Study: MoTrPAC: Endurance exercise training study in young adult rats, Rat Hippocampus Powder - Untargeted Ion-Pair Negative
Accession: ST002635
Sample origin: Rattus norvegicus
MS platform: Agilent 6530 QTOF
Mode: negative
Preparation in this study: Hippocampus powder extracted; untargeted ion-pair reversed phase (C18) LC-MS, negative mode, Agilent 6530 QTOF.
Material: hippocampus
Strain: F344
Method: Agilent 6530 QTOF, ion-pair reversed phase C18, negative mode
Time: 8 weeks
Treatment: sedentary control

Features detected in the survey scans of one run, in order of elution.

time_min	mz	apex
6.67	1052.944	1.0e3
6.69	259.023	4.4e3
6.69	917.001	2.0e3
6.69	453.017	1.8e3
6.69	907.041	1.7e3
6.69	461.048	1.6e3
6.69	834.996	1.5e3
6.69	1079.055	1.3e3
6.69	754.955	1.1e3
6.69	1040.038	1.1e3
6.69	885.061	1.0e3
6.70	552.984	3.9e3
6.70	1185.034	2.9e3
6.70	1013.023	2.2e3
6.70	1179.018	2.1e3
6.70	1007.005	1.6e3
6.70	948.948	1.4e3
6.70	1163.053	1.1e3
6.70	920.994	1.0e3
6.70	932.977	9.8e2
6.70	455.081	9.4e2
6.72	991.039	4.7e3
6.72	819.027	4.6e3
6.72	472.063	4.5e3
6.72	925.008	4.5e3
6.72	897.008	4.3e3
6.72	634.992	4.1e3
6.72	1112.986	3.4e3
6.72	724.996	3.4e3
6.72	656.974	3.3e3
6.72	1188.979	1.6e3
6.72	1069.017	1.5e3
6.72	994.983	1.4e3
6.72	491.056	1.4e3
6.72	744.991	1.4e3
6.72	936.963	1.4e3
6.72	570.953	1.4e3
6.72	742.966	1.3e3
6.72	938.977	1.1e3
6.72	1028.993	1.1e3
